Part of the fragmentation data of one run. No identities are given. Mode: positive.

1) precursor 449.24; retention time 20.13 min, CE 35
# MZ | Abundance
170.17 | 6
264.69 | 5
283.11 | 14
284.04 | 11
284.92 | 4
292.38 | 5
301.32 | 5
319.12 | 24
320.11 | 15
321.18 | 6
326.99 | 13
328.06 | 9
329.17 | 5
336.30 | 4
353.27 | 7
375.39 | 5
376.23 | 6
379.20 | 8
397.24 | 20
405.26 | 5
406.34 | 10
407.27 | 5
415.27 | 20
416.25 | 4
433.17 | 100
434.02 | 36
442.17 | 15
443.00 | 7

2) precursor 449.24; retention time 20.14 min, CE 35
# MZ | Abundance
264.20 | 5
265.28 | 5
282.44 | 14
284.02 | 10
285.08 | 6
298.14 | 8
299.07 | 6
317.95 | 16
319.02 | 20
320.09 | 12
321.12 | 6
326.11 | 8
327.18 | 14
328.37 | 5
352.28 | 6
375.10 | 8
383.26 | 6
388.20 | 7
396.21 | 20
404.02 | 13
405.23 | 18
406.22 | 8
414.23 | 30
415.08 | 7
431.58 | 10
432.20 | 100
433.13 | 37
440.90 | 10

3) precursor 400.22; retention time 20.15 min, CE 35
# MZ | Abundance
144.86 | 8
163.01 | 14
163.99 | 14
216.87 | 4
220.87 | 8
234.26 | 5
242.11 | 5
250.84 | 26
251.94 | 66
259.06 | 19
260.06 | 36
268.58 | 5
277.04 | 9
278.01 | 10
294.38 | 6
295.26 | 47
296.10 | 100
347.71 | 9
355.19 | 11
356.24 | 14
365.34 | 7
368.17 | 8
369.13 | 7
382.54 | 14
383.54 | 91
385.11 | 5
391.80 | 12
392.52 | 6

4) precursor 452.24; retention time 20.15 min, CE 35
# MZ | Abundance
283.96 | 8
285.19 | 4
293.29 | 5
300.35 | 3
301.42 | 3
310.28 | 4
311.26 | 6
319.46 | 3
320.13 | 6
321.08 | 8
328.14 | 12
329.13 | 20
330.10 | 7
336.31 | 5
354.20 | 10
377.48 | 3
380.21 | 9
385.24 | 6
389.28 | 3
398.32 | 19
407.24 | 8
408.29 | 4
416.09 | 22
419.40 | 3
434.19 | 100
435.27 | 13
436.30 | 3
443.08 | 8

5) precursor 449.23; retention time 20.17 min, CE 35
# MZ | Abundance
158.24 | 12
159.19 | 26
160.14 | 21
238.16 | 12
254.54 | 11
255.19 | 16
255.98 | 28
257.08 | 19
283.36 | 19
284.10 | 13
285.12 | 11
318.22 | 12
319.10 | 26
320.08 | 18
327.20 | 19
328.23 | 20
378.27 | 14
396.22 | 35
397.21 | 31
404.34 | 11
405.20 | 18
406.21 | 11
414.08 | 54
415.18 | 33
431.32 | 27
432.14 | 100
433.16 | 100
434.27 | 41

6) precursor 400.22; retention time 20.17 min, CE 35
# MZ | Abundance
127.06 | 3
145.12 | 9
162.93 | 23
199.07 | 3
217.01 | 11
220.84 | 5
232.11 | 4
240.78 | 7
250.27 | 6
250.90 | 57
258.98 | 43
268.28 | 3
276.84 | 17
294.49 | 15
295.13 | 100
334.15 | 3
346.64 | 8
354.33 | 9
355.26 | 10
356.15 | 4
364.19 | 3
366.65 | 3
368.34 | 5
379.64 | 5
381.59 | 12
382.58 | 46
384.07 | 3
390.98 | 11

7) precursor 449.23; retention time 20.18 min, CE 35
# MZ | Abundance
219.25 | 8
221.09 | 5
264.10 | 4
283.62 | 4
308.43 | 3
317.77 | 5
319.18 | 6
326.19 | 11
327.20 | 16
328.26 | 7
351.39 | 4
352.19 | 4
353.44 | 5
361.90 | 3
375.70 | 4
378.39 | 8
382.99 | 5
387.31 | 7
396.20 | 15
404.34 | 13
405.29 | 9
406.29 | 5
414.25 | 15
425.57 | 3
430.31 | 5
432.19 | 100
433.12 | 11
440.99 | 15

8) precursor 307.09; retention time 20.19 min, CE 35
# MZ | Abundance
175.09 | 2
203.11 | 2
245.22 | 4
261.09 | 19
289.06 | 100

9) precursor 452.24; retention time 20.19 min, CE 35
# MZ | Abundance
221.30 | 4
292.15 | 6
293.13 | 3
301.40 | 3
310.25 | 3
312.33 | 4
320.66 | 4
328.16 | 15
329.12 | 10
330.14 | 5
336.28 | 5
354.08 | 5
361.15 | 3
362.23 | 4
376.68 | 3
380.31 | 7
385.18 | 6
388.31 | 4
389.30 | 5
398.24 | 23
406.19 | 5
407.37 | 17
408.24 | 5
416.29 | 15
420.26 | 4
434.17 | 100
435.22 | 7
443.10 | 9

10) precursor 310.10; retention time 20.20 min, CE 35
# MZ | Abundance
175.19 | 5
203.17 | 4
247.22 | 5
263.09 | 20
264.09 | 24
265.13 | 2
291.13 | 100
292.15 | 100
293.16 | 7

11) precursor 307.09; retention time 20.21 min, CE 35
# MZ | Abundance
175.16 | 3
203.22 | 2
245.23 | 3
261.08 | 20
289.07 | 100

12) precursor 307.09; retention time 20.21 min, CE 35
# MZ | Abundance
175.19 | 3
203.15 | 2
262.06 | 20
290.07 | 100

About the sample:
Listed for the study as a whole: Medicago truncatula, blank sample
Mass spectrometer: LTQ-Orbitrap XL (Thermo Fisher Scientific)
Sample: organism: Medicago truncatula; tissue: shoot; treatment: 13C-labeled; cultivar: Jemalong A17
Title: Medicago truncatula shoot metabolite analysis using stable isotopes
